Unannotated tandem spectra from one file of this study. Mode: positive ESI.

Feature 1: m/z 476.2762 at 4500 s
```text
#1 335.269	100
#2 458.298	3
```

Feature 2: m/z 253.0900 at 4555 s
```text
#1 82.997	1
#2 104.927	1
#3 106.979	1
#4 114.994	1
#5 120.958	1
#6 122.951	1
#7 127.002	1
#8 129.021	6
#9 129.992	1
#10 135.040	1
#11 137.122	1
#12 138.978	1
#13 141.137	2
#14 150.938	44
#15 151.940	6
#16 155.169	1
#17 160.972	1
#18 162.960	1
#19 167.036	1
#20 169.145	1
#21 174.993	2
#22 176.941	1
#23 179.044	1
#24 185.054	1
#25 195.151	1
#26 197.054	4
#27 209.912	1
#28 211.093	1
#29 217.175	6
#30 225.149	9
#31 226.083	1
#32 232.030	1
#33 235.132	20
#34 238.067	7
#35 239.163	1
#36 253.093	100
```

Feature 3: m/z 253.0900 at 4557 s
```text
#1 77.064	2
#2 90.994	2
#3 106.977	1
#4 108.967	3
#5 111.053	2
#6 119.053	2
#7 122.997	4
#8 128.909	13
#9 130.054	1
#10 136.887	4
#11 150.935	100
#12 151.971	8
#13 154.932	4
#14 161.055	2
#15 163.092	2
#16 166.976	5
#17 169.054	4
#18 176.990	4
#19 179.052	8
#20 185.138	5
#21 188.893	2
#22 191.120	3
#23 193.219	6
#24 195.151	1
#25 197.232	8
#26 199.180	3
#27 208.888	2
#28 210.201	1
#29 211.191	2
#30 217.100	10
#31 225.130	19
#32 231.793	2
#33 235.193	39
#34 238.031	14
#35 239.022	4
#36 250.950	3
```

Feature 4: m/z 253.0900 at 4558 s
```text
#1 95.026	1
#2 103.111	1
#3 107.003	1
#4 108.924	1
#5 119.022	1
#6 122.968	2
#7 124.914	1
#8 128.960	5
#9 133.021	1
#10 135.106	1
#11 137.166	1
#12 139.034	1
#13 141.030	1
#14 150.932	57
#15 152.038	6
#16 154.966	1
#17 156.923	1
#18 161.205	1
#19 165.035	1
#20 166.944	2
#21 169.071	2
#22 171.113	1
#23 174.975	2
#24 176.829	1
#25 179.039	3
#26 184.935	2
#27 193.173	1
#28 197.113	3
#29 207.218	1
#30 211.117	2
#31 217.080	3
#32 225.134	7
#33 226.106	1
#34 235.200	14
#35 238.103	9
#36 253.089	100
```

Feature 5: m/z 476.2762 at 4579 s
```text
#1 154.902	1
#2 243.187	2
#3 261.228	7
#4 304.136	1
#5 317.331	1
#6 335.273	80
#7 415.194	9
#8 433.191	2
#9 458.177	100
```

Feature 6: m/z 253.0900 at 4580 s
```text
#1 90.965	2
#2 95.121	3
#3 102.907	1
#4 111.032	3
#5 122.835	1
#6 125.090	2
#7 128.963	13
#8 130.015	1
#9 130.946	2
#10 136.881	10
#11 140.936	1
#12 147.003	2
#13 151.015	100
#14 151.976	7
#15 153.094	4
#16 155.131	1
#17 166.984	7
#18 169.040	3
#19 174.964	3
#20 176.993	5
#21 185.031	2
#22 193.064	1
#23 195.108	2
#24 196.959	8
#25 199.054	1
#26 206.252	2
#27 207.124	5
#28 211.040	5
#29 217.159	6
#30 225.201	14
#31 226.157	2
#32 235.038	37
#33 238.100	11
#34 239.157	3
```

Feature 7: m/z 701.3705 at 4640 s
```text
#1 347.158	3
#2 539.362	100
#3 540.378	21
#4 620.043	1
```

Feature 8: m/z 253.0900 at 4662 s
```text
#1 78.968	2
#2 94.908	7
#3 96.987	3
#4 104.941	5
#5 109.111	6
#6 119.050	2
#7 121.059	3
#8 123.072	4
#9 128.939	11
#10 129.888	2
#11 133.025	3
#12 143.039	2
#13 146.987	6
#14 150.983	100
#15 151.994	7
#16 153.143	2
#17 155.076	6
#18 161.147	3
#19 165.111	3
#20 167.030	3
#21 169.114	2
#22 170.917	4
#23 177.193	2
#24 179.003	5
#25 186.154	3
#26 188.930	4
#27 193.219	7
#28 197.122	7
#29 207.163	4
#30 210.933	5
#31 217.145	16
#32 225.209	21
#33 235.133	47
#34 238.129	13
#35 238.987	4
#36 251.053	2
```

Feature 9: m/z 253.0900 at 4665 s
```text
#1 94.911	3
#2 102.894	2
#3 105.014	2
#4 109.043	2
#5 119.095	2
#6 122.868	2
#7 125.032	2
#8 128.994	7
#9 133.140	1
#10 135.012	3
#11 137.098	4
#12 139.129	3
#13 141.134	3
#14 147.153	2
#15 149.133	1
#16 151.007	100
#17 152.082	10
#18 155.009	2
#19 157.947	1
#20 164.987	1
#21 166.987	3
#22 169.135	2
#23 175.014	7
#24 177.088	4
#25 179.022	6
#26 183.117	4
#27 185.118	4
#28 190.980	2
#29 193.079	2
#30 207.087	3
#31 211.036	8
#32 217.163	15
#33 225.251	17
#34 235.110	49
#35 238.028	23
#36 239.140	4
```

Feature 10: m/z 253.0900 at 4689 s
```text
#1 78.957	1
#2 80.980	1
#3 94.881	3
#4 96.899	1
#5 103.022	1
#6 108.988	1
#7 118.874	1
#8 121.005	2
#9 128.935	5
#10 135.106	2
#11 141.107	1
#12 147.049	1
#13 149.069	1
#14 151.057	55
#15 151.931	3
#16 153.081	1
#17 157.019	2
#18 167.063	2
#19 169.059	2
#20 171.158	2
#21 174.984	4
#22 179.018	2
#23 182.012	1
#24 183.219	1
#25 185.171	3
#26 195.043	2
#27 196.962	3
#28 199.095	1
#29 210.986	4
#30 212.061	1
#31 217.127	8
#32 225.199	13
#33 235.166	24
#34 238.128	8
#35 239.197	2
#36 253.087	100
```

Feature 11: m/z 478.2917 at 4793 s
```text
#1 337.258	100
#2 460.326	4
```

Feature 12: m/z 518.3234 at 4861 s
```text
#1 183.975	100
#2 500.349	55
```

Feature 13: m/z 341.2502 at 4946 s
```text
#1 108.945	2
#2 121.007	3
#3 135.042	3
#4 146.958	3
#5 149.073	2
#6 161.018	3
#7 163.090	1
#8 175.004	2
#9 187.062	1
#10 189.060	2
#11 203.071	1
#12 247.166	5
#13 299.172	1
#14 305.236	2
#15 323.234	100
```

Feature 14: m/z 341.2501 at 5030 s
```text
#1 106.987	2
#2 109.058	2
#3 120.914	6
#4 123.047	2
#5 133.057	3
#6 135.041	6
#7 143.060	3
#8 147.036	2
#9 149.039	3
#10 160.947	2
#11 162.981	2
#12 169.004	2
#13 182.985	2
#14 203.004	1
#15 215.186	1
#16 217.116	2
#17 231.127	6
#18 245.198	2
#19 247.306	9
#20 299.236	2
#21 305.207	2
#22 323.237	100
```

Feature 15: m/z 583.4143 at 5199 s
```text
#1 165.039	1
#2 171.003	1
#3 175.010	1
#4 181.091	1
#5 183.093	2
#6 187.188	1
#7 197.148	2
#8 201.122	1
#9 202.980	1
#10 209.154	3
#11 211.162	2
#12 221.149	13
#13 235.165	2
#14 237.136	2
#15 247.059	2
#16 261.149	3
#17 275.276	2
#18 283.247	1
#19 287.314	3
#20 299.212	1
#21 351.324	1
#22 364.307	3
#23 375.347	1
#24 377.267	3
#25 385.332	3
#26 387.143	1
#27 390.361	1
#28 399.399	4
#29 411.287	1
#30 425.413	7
#31 427.263	1
#32 477.329	5
#33 491.446	100
#34 509.401	2
#35 547.641	3
#36 565.481	15
```

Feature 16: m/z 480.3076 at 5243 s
```text
#1 339.366	100
#2 462.237	4
```

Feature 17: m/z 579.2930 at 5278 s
```text
#1 243.137	2
#2 245.221	5
#3 261.055	2
#4 263.304	5
#5 299.018	4
#6 315.087	1
#7 317.061	20
#8 319.290	3
#9 335.179	10
#10 337.381	66
#11 425.326	5
#12 526.630	1
#13 561.214	100
```

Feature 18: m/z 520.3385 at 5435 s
```text
#1 184.081	100
#2 502.403	56
```

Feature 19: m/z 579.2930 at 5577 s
```text
#1 224.979	1
#2 242.977	1
#3 245.176	5
#4 261.061	3
#5 263.230	2
#6 299.168	1
#7 317.071	17
#8 335.105	14
#9 337.240	58
#10 425.184	1
#11 561.296	100
```

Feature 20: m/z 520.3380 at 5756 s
```text
#1 184.004	34
#2 502.416	100
```

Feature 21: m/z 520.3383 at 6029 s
```text
#1 183.978	34
#2 502.438	100
```

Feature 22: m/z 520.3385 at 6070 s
```text
#1 183.977	24
#2 184.996	10
#3 186.072	6
#4 502.385	3
#5 504.394	100
```

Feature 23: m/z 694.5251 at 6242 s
```text
#1 277.101	4
#2 349.314	1
#3 351.216	7
#4 487.502	2
#5 505.423	14
#6 515.367	1
#7 531.597	1
#8 545.397	21
#9 576.086	1
#10 606.839	1
#11 607.446	6
#12 609.323	3
#13 611.387	19
#14 627.438	26
#15 628.574	1
#16 629.470	7
#17 644.909	1
#18 645.533	7
#19 658.528	2
#20 659.576	3
#21 663.283	100
#22 676.335	5
#23 677.379	4
```

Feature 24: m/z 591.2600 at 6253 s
```text
#1 459.253	2
#2 460.333	1
#3 473.465	2
#4 474.425	1
#5 475.366	1
#6 485.324	2
#7 487.360	6
#8 488.423	2
#9 491.423	1
#10 492.417	1
#11 503.292	3
#12 504.356	1
#13 515.396	6
#14 516.406	3
#15 518.402	2
#16 519.411	4
#17 520.373	1
#18 531.332	100
#19 532.311	49
#20 533.308	7
#21 547.281	2
#22 559.373	2
#23 560.308	3
#24 563.307	2
#25 564.406	2
```

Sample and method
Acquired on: LTQ-FT
